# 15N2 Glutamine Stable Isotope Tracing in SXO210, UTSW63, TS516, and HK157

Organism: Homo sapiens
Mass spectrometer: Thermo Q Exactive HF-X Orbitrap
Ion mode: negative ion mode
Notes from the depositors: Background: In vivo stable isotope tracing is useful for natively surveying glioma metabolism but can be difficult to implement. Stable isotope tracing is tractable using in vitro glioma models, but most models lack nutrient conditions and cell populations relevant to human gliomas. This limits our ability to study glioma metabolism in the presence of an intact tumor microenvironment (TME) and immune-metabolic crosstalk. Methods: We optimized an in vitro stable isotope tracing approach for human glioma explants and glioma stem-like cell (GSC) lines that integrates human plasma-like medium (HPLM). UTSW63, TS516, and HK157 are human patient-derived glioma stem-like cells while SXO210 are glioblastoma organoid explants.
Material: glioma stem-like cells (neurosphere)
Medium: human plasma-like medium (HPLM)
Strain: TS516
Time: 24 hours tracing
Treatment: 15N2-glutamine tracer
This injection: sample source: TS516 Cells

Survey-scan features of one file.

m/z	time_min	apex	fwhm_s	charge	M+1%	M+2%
145.065	7.86	3.7e5	9	-	-	-
147.066	7.86	3.0e5	10	-	-	-
145.052	7.86	2.0e5	6	-	-	-
145.070	7.86	1.9e5	7	-	-	-
341.108	7.86	1.7e5	10	-	-	-
220.991	7.86	1.6e5	8	-	-	-
101.072	7.86	1.6e5	11	-	-	-
107.025	7.86	1.2e5	9	-	-	-
109.040	7.86	7.8e4	10	-	-	-
320.934	7.86	7.1e4	7	-	-	-
84.045	7.86	6.1e4	7	-	-	-
598.012	7.86	5.5e4	6	-	-	-
140.071	7.86	5.5e4	10	-	-	-
212.018	7.86	4.4e4	9	-	-	-
145.065	7.88	3.1e5	9	-	-	-
252.038	7.88	2.1e5	8	-	-	-
662.102	7.88	2.0e5	7	-	-	-
260.979	7.88	1.6e5	8	-	-	-
371.071	7.88	1.4e5	5	-	-	-
254.035	7.88	1.3e5	8	-	-	-
262.976	7.88	1.3e5	7	-	-	-
276.953	7.88	1.0e5	7	-	-	-
336.909	7.88	9.1e4	6	-	-	-
278.950	7.88	8.3e4	7	-	-	-
119.037	7.88	6.4e4	14	-	-	-
350.885	7.88	6.0e4	5	-	-	-
392.870	7.88	5.4e4	6	-	-	-
456.984	7.88	5.2e4	5	-	-	-
140.985	7.88	5.0e4	13	-	-	-
338.905	7.88	4.7e4	7	-	-	-
327.012	7.88	4.4e4	6	-	-	-
202.037	7.88	4.3e4	18	-	-	-
157.013	7.88	4.3e4	9	-	-	-
359.168	7.88	3.9e4	6	-	-	-
87.045	7.90	4.3e5	7	-	-	-
218.994	7.90	3.8e5	8	-	-	-
98.967	7.90	3.0e5	16	-	-	-
325.125	7.90	1.9e5	9	-	-	-
156.001	7.90	1.6e5	119	-	-	-
183.017	7.90	1.6e5	7	-	-	-
329.087	7.90	1.5e5	5	-	-	-
319.027	7.90	1.4e5	7	-	-	-
387.045	7.90	1.1e5	5	-	-	-
145.053	7.90	1.0e5	6	-	-	-
243.038	7.90	8.7e4	5	-	-	-
121.944	7.90	8.3e4	12	-	-	-
445.004	7.90	6.1e4	5	-	-	-
562.036	7.90	5.3e4	9	-	-	-
114.936	7.90	5.3e4	15	-	-	-
96.976	7.90	4.8e4	13	-	-	-
256.991	7.90	4.5e4	10	-	-	-
139.015	7.90	4.2e4	7	-	-	-
131.046	7.92	7.2e5	3	-	-	-
167.043	7.92	6.3e5	7	-	-	-
145.095	7.92	4.2e5	11	-	-	-
230.039	7.92	2.5e5	7	-	-	-
227.065	7.92	2.3e5	9	-	-	-
225.002	7.92	1.1e5	6	-	-	-
146.966	7.92	1.1e5	12	-	-	-
249.047	7.92	9.4e4	5	-	-	-
265.021	7.92	8.8e4	7	-	-	-
240.976	7.92	8.3e4	6	-	-	-
141.048	7.92	5.1e4	16	-	-	-
110.940	7.92	4.5e4	23	-	-	-
119.947	7.93	2.7e5	12	-	-	-
102.056	7.93	1.3e5	9	-	-	-
136.991	7.93	1.0e5	102	-	-	-
96.977	7.93	7.3e4	28	-	-	-
87.020	7.93	5.4e4	7	-	-	-
116.928	7.93	4.9e4	6	-	-	-
298.935	7.93	4.0e4	5	-	-	-
74.025	7.95	5.9e5	5	-	-	-
299.097	7.97	2.2e5	6	-	-	-
118.969	7.97	1.3e5	12	-	-	-
95.980	7.97	8.9e4	60	-	-	-
74.962	7.97	6.1e4	8	-	-	-
222.936	7.97	5.0e4	6	-	-	-
148.015	7.97	4.1e4	12	-	-	-
212.874	7.97	4.0e4	5	-	-	-
189.004	7.99	5.9e5	7	-	-	-
114.019	7.99	3.9e5	6	-	-	-
116.972	7.99	3.6e5	10	-	-	-
191.002	7.99	2.2e5	7	-	-	-
285.081	7.99	1.3e5	6	-	-	-
216.023	7.99	1.1e5	7	-	-	-
412.031	7.99	8.8e4	8	-	-	-
204.970	7.99	7.1e4	9	-	-	-
238.910	7.99	5.9e4	8	-	-	-
204.978	7.99	5.8e4	6	-	-	-
132.923	7.99	5.8e4	15	-	-	-
302.890	7.99	5.6e4	5	-	-	-
328.925	7.99	5.5e4	14	-	-	-
235.031	7.99	4.8e4	5	-	-	-
196.900	7.99	4.4e4	7	-	-	-
113.035	8.01	6.3e5	9	-	-	-
154.947	8.01	6.1e5	10	-	-	-
243.029	8.01	4.0e5	8	-	-	-
232.924	8.01	3.7e5	10	-	-	-
76.970	8.01	2.8e5	13	-	-	-
173.957	8.01	2.5e5	12	1	12	-
286.912	8.01	2.2e5	12	-	-	-
232.979	8.01	2.0e5	10	-	-	-
153.028	8.01	2.0e5	7	-	-	-
213.049	8.01	1.3e5	7	-	-	-
220.944	8.01	1.1e5	8	-	-	-
246.981	8.01	7.4e4	7	-	-	-
316.879	8.01	7.2e4	10	-	-	-
340.924	8.01	6.8e4	9	-	-	-
181.072	8.01	5.7e4	15	-	-	-
116.046	8.01	5.6e4	7	-	-	-
292.891	8.01	4.9e4	8	-	-	-
174.006	8.01	4.0e4	12	-	-	-
251.005	8.01	4.0e4	6	-	-	-
132.043	8.01	3.9e4	6	-	-	-
235.953	8.03	1.4e5	10	-	-	-
311.109	8.03	1.4e5	7	-	-	-
181.009	8.03	1.2e5	13	-	-	-
116.928	8.03	1.1e5	9	-	-	-
262.955	8.03	9.0e4	10	-	-	-
156.028	8.03	7.1e4	6	-	-	-
254.961	8.03	6.4e4	13	-	-	-
233.924	8.03	5.8e4	9	-	-	-
220.887	8.03	4.8e4	8	-	-	-
302.947	8.03	4.4e4	6	-	-	-
197.958	8.03	4.3e4	7	-	-	-
236.918	8.03	4.3e4	9	-	-	-
118.951	8.03	4.2e4	10	-	-	-
169.002	8.03	4.1e4	8	-	-	-
196.983	8.03	4.1e4	8	-	-	-
128.010	8.05	2.9e5	16	-	-	-
174.954	8.05	1.6e5	12	-	-	-
288.909	8.05	1.2e5	13	-	-	-
305.011	8.05	1.2e5	8	-	-	-
466.014	8.05	8.0e4	8	-	-	-
144.975	8.05	4.6e4	8	-	-	-
99.020	8.05	4.5e4	15	-	-	-
156.944	8.05	4.2e4	9	-	-	-
287.911	8.05	3.9e4	8	-	-	-
264.108	8.07	9.1e4	7	-	-	-
360.011	8.07	8.8e4	7	-	-	-
189.076	8.07	6.5e4	7	-	-	-
282.033	8.07	5.8e4	7	-	-	-
283.029	8.09	2.3e5	8	-	-	-
178.972	8.09	2.0e5	9	-	-	-
404.014	8.09	1.6e5	11	-	-	-
367.105	8.09	1.6e5	11	-	-	-
242.051	8.09	1.2e5	20	-	-	-
74.026	8.09	1.1e5	7	-	-	-
331.071	8.09	9.9e4	11	-	-	-
275.054	8.09	8.2e4	9	-	-	-
204.988	8.09	7.5e4	11	-	-	-
251.032	8.09	7.4e4	23	-	-	-
406.011	8.09	6.7e4	13	-	-	-
450.040	8.09	6.5e4	10	-	-	-
246.020	8.09	5.8e4	6	-	-	-
114.980	8.09	5.6e4	21	-	-	-
147.030	8.09	4.9e4	16	-	-	-
366.108	8.09	4.8e4	6	-	-	-
141.013	8.09	4.2e4	14	-	-	-
182.058	8.11	7.3e5	9	-	-	-
154.025	8.11	6.2e5	16	-	-	-
203.067	8.11	5.8e5	16	-	-	-
122.985	8.11	4.8e5	8	-	-	-
428.058	8.11	4.3e5	10	1	20	-
220.032	8.11	1.5e5	6	-	-	-
284.098	8.11	1.4e5	9	-	-	-
182.032	8.11	9.7e4	8	-	-	-
95.962	8.11	9.0e4	8	-	-	-
533.106	8.11	8.4e4	7	-	-	-
419.988	8.11	8.1e4	6	-	-	-
386.017	8.11	7.9e4	14	-	-	-
406.022	8.11	7.1e4	9	-	-	-
278.000	8.11	7.0e4	8	-	-	-
127.999	8.11	6.6e4	18	-	-	-
228.064	8.11	6.4e4	7	-	-	-
140.011	8.11	5.3e4	7	-	-	-
324.082	8.11	4.8e4	6	-	-	-
137.003	8.11	4.0e4	16	-	-	-
236.105	8.11	3.9e4	9	-	-	-
89.025	8.13	6.0e5	8	-	-	-
368.037	8.13	3.1e5	9	-	-	-
529.121	8.13	3.0e5	9	-	-	-
218.035	8.13	2.8e5	8	-	-	-
424.033	8.13	2.5e5	9	-	-	-
143.046	8.13	2.4e5	9	-	-	-
138.982	8.13	1.9e5	8	-	-	-
260.088	8.13	1.3e5	8	-	-	-
489.142	8.13	1.3e5	7	-	-	-
168.002	8.13	1.2e5	6	-	-	-
201.025	8.13	1.1e5	23	-	-	-
231.098	8.13	9.6e4	8	-	-	-
425.146	8.13	9.1e4	6	-	-	-
836.206	8.13	8.5e4	5	-	-	-
715.101	8.13	8.4e4	8	-	-	-
185.118	8.13	7.6e4	12	-	-	-
241.217	8.13	5.4e4	31	-	-	-
74.037	8.13	4.8e4	9	-	-	-
196.054	8.13	4.6e4	9	-	-	-
288.066	8.15	6.2e5	8	1	16	-
244.059	8.15	4.4e5	9	-	-	-
347.052	8.15	3.6e5	9	-	-	-
210.088	8.15	3.2e5	8	-	-	-
228.099	8.15	3.0e5	8	-	-	-
169.046	8.15	2.9e5	7	-	-	-
664.117	8.15	2.7e5	10	1	27	-
76.520	8.15	2.2e5	9	-	-	-
102.056	8.15	1.9e5	5	-	-	-
305.044	8.15	1.7e5	8	-	-	-
160.007	8.15	1.7e5	11	-	-	-
134.047	8.15	1.6e5	10	-	-	-
444.032	8.15	1.3e5	9	-	-	-
511.124	8.15	1.3e5	8	-	-	-
72.009	8.15	1.2e5	9	-	-	-
521.132	8.15	1.2e5	5	-	-	-
76.521	8.15	1.1e5	8	-	-	-
152.011	8.15	1.0e5	8	-	-	-
185.056	8.15	8.6e4	9	-	-	-
179.046	8.15	7.5e4	6	-	-	-
236.030	8.15	7.2e4	8	-	-	-
86.515	8.15	6.2e4	8	-	-	-
273.086	8.15	5.6e4	7	-	-	-
124.040	8.15	5.3e4	20	-	-	-
254.078	8.17	5.9e5	8	-	-	-
245.077	8.17	5.0e5	7	-	-	-
653.139	8.17	3.8e5	7	1	23	-
346.173	8.17	2.2e5	10	-	-	-
693.119	8.17	2.1e5	8	-	-	-
346.042	8.17	1.6e5	7	-	-	-
691.095	8.17	1.4e5	7	-	-	-
156.005	8.17	1.2e5	23	-	-	-
95.976	8.17	1.2e5	8	-	-	-
148.999	8.17	1.1e5	45	-	-	-
177.034	8.17	1.1e5	7	-	-	-
697.103	8.17	9.5e4	9	-	-	-
170.012	8.17	9.3e4	24	-	-	-
346.029	8.17	8.5e4	9	-	-	-
126.019	8.17	8.0e4	14	-	-	-
242.149	8.17	7.6e4	7	-	-	-
195.042	8.17	7.4e4	18	-	-	-
184.109	8.17	7.3e4	5	-	-	-
164.994	8.17	6.7e4	24	-	-	-
549.080	8.17	6.6e4	9	-	-	-
169.011	8.17	6.0e4	18	-	-	-
204.070	8.17	5.6e4	11	-	-	-
450.029	8.17	5.5e4	13	-	-	-
85.999	8.17	4.1e4	10	-	-	-
195.051	8.18	5.6e5	11	-	-	-
306.066	8.18	5.5e5	9	-	-	-
675.121	8.18	2.4e5	9	1	30	-
635.142	8.18	1.7e5	7	-	-	-
366.014	8.18	1.6e5	11	-	-	-
323.037	8.18	1.2e5	16	-	-	-
306.092	8.18	1.2e5	10	-	-	-
384.011	8.18	1.0e5	11	-	-	-
141.020	8.18	7.5e4	9	-	-	-
306.978	8.18	7.3e4	6	-	-	-
186.038	8.18	7.1e4	7	-	-	-
299.965	8.18	6.7e4	19	-	-	-
157.006	8.18	4.9e4	11	-	-	-
174.992	8.18	4.0e4	21	-	-	-
168.027	8.20	7.4e5	7	-	-	-
350.040	8.20	1.9e5	13	-	-	-
657.125	8.20	9.3e4	5	-	-	-
121.004	8.20	7.1e4	19	-	-	-
131.082	8.22	7.6e5	8	-	-	-
224.854	8.22	2.0e5	16	-	-	-
351.093	8.22	1.3e5	8	-	-	-
410.050	8.22	1.0e5	9	-	-	-
673.098	8.22	7.1e4	7	-	-	-
329.056	8.22	7.1e4	11	-	-	-
385.111	8.22	5.7e4	46	-	-	-
299.025	8.22	5.4e4	13	-	-	-
167.021	8.22	4.6e4	15	-	-	-
187.061	8.22	4.2e4	14	-	-	-
146.036	8.24	3.1e5	9	-	-	-
515.090	8.24	3.1e5	7	-	-	-
497.093	8.24	2.9e5	8	-	-	-
537.072	8.24	2.0e5	7	-	-	-
345.035	8.24	1.8e5	9	-	-	-
519.075	8.24	1.2e5	8	-	-	-
327.997	8.24	1.2e5	8	-	-	-
329.112	8.24	1.1e5	7	-	-	-
128.061	8.24	9.2e4	5	-	-	-
343.123	8.24	9.0e4	9	-	-	-
281.978	8.24	8.2e4	9	-	-	-
225.018	8.24	7.7e4	9	-	-	-
307.033	8.24	6.5e4	6	-	-	-
240.062	8.24	6.4e4	7	-	-	-
361.979	8.24	6.1e4	7	-	-	-
243.098	8.24	5.9e4	7	-	-	-
165.040	8.24	5.4e4	21	-	-	-
171.031	8.24	4.9e4	17	-	-	-
304.060	8.24	4.6e4	15	-	-	-
184.001	8.26	5.6e5	9	-	-	-
204.004	8.26	2.9e5	9	-	-	-
228.049	8.26	2.7e5	9	-	-	-
535.049	8.26	2.5e5	7	-	-	-
181.015	8.26	2.3e5	54	-	-	-
513.067	8.26	2.1e5	7	-	-	-
129.055	8.26	1.7e5	34	-	-	-
553.046	8.26	1.6e5	7	-	-	-
488.162	8.26	1.4e5	6	-	-	-
531.064	8.26	1.3e5	7	-	-	-
159.066	8.26	1.3e5	9	-	-	-
307.114	8.26	1.1e5	7	-	-	-
551.023	8.26	1.1e5	7	-	-	-
244.023	8.26	1.0e5	7	-	-	-
176.010	8.26	9.6e4	15	-	-	-
138.019	8.26	6.8e4	68	-	-	-
401.130	8.26	6.5e4	9	-	-	-
164.980	8.26	6.4e4	26	-	-	-
341.108	8.26	6.2e4	23	-	-	-
157.050	8.26	5.8e4	31	-	-	-
245.971	8.26	5.7e4	6	-	-	-
205.026	8.26	4.9e4	47	-	-	-
193.035	8.26	4.4e4	9	-	-	-
116.025	8.26	4.0e4	18	-	-	-
359.045	8.28	7.2e5	8	1	15	-
390.992	8.28	5.3e5	7	1	12	13
369.010	8.28	2.8e5	6	-	-	-
480.183	8.28	1.4e5	8	-	-	-
528.080	8.28	1.3e5	6	-	-	-
566.036	8.28	1.2e5	5	-	-	-
320.011	8.28	1.1e5	9	-	-	-
86.025	8.28	1.0e5	23	-	-	-
241.960	8.28	8.0e4	9	-	-	-
300.891	8.28	6.5e4	24	-	-	-
137.024	8.28	5.1e4	9	-	-	-
99.020	8.28	4.6e4	24	-	-	-
77.635	8.28	4.6e4	18	-	-	-
250.019	8.30	2.7e5	8	-	-	-
544.054	8.30	2.1e5	6	-	-	-
129.019	8.30	1.7e5	11	-	-	-
560.027	8.30	1.6e5	6	-	-	-
582.010	8.30	1.2e5	5	-	-	-
206.001	8.30	9.6e4	8	-	-	-
85.029	8.30	8.8e4	11	-	-	-
219.978	8.30	8.1e4	7	-	-	-
520.128	8.30	6.9e4	5	-	-	-
219.062	8.30	5.8e4	9	-	-	-
139.007	8.30	4.9e4	13	-	-	-
239.059	8.30	4.3e4	32	-	-	-
250.031	8.32	3.3e5	9	-	-	-
266.005	8.32	3.0e5	10	-	-	-
231.023	8.32	2.5e5	8	-	-	-
98.025	8.32	1.9e5	182	-	-	-
100.040	8.32	1.8e5	9	-	-	-
157.062	8.32	7.6e4	19	-	-	-
385.114	8.32	5.1e4	8	-	-	-
209.029	8.32	5.0e4	9	-	-	-
213.005	8.34	6.4e5	67	-	-	-
329.096	8.34	2.4e5	5	-	-	-
367.052	8.34	2.1e5	7	-	-	-
351.078	8.34	2.0e5	5	-	-	-
225.986	8.34	1.1e5	8	-	-	-
334.125	8.34	8.1e4	8	-	-	-
301.065	8.36	6.5e5	6	-	-	-
182.043	8.36	6.3e5	6	-	-	-
142.051	8.36	2.0e5	8	-	-	-
116.071	8.36	2.0e5	7	-	-	-
323.047	8.36	1.1e5	3	-	-	-
339.021	8.36	1.0e5	6	-	-	-
280.020	8.36	1.0e5	6	-	-	-
345.029	8.36	9.9e4	6	-	-	-
317.039	8.36	9.8e4	6	-	-	-
376.977	8.36	7.7e4	7	-	-	-
144.975	8.36	5.8e4	49	-	-	-
366.014	8.36	5.4e4	6	-	-	-
114.936	8.36	4.5e4	64	-	-	-
198.017	8.38	2.2e5	6	-	-	-
264.046	8.38	1.0e5	6	-	-	-
321.087	8.38	6.2e4	7	-	-	-
109.040	8.38	4.8e4	24	-	-	-
202.072	8.39	4.7e5	7	-	-	-
133.027	8.39	1.7e5	9	-	-	-
214.008	8.39	8.2e4	7	-	-	-
305.996	8.39	7.5e4	13	-	-	-
191.986	8.39	7.3e4	5	-	-	-
73.041	8.39	4.3e4	19	-	-	-
115.003	8.41	8.0e5	7	-	-	-
303.023	8.41	4.3e5	6	-	-	-
346.987	8.41	4.1e5	6	-	-	-
169.986	8.41	3.2e5	7	-	-	-
309.031	8.41	3.2e5	7	-	-	-
331.013	8.41	2.9e5	6	-	-	-
428.026	8.41	2.6e5	9	-	-	-
217.007	8.41	2.5e5	8	-	-	-
325.005	8.41	2.0e5	7	-	-	-
189.988	8.41	1.7e5	8	-	-	-
362.961	8.41	1.5e5	7	-	-	-
236.004	8.41	1.2e5	7	-	-	-
267.963	8.41	1.0e5	8	-	-	-
395.930	8.41	5.8e4	8	-	-	-
259.920	8.41	5.3e4	20	-	-	-
171.066	8.41	5.0e4	27	-	-	-
499.051	8.41	4.4e4	5	-	-	-
236.015	8.43	4.2e5	8	-	-	-
251.989	8.43	4.2e5	8	-	-	-
114.019	8.43	4.0e5	9	-	-	-
214.033	8.43	1.6e5	8	-	-	-
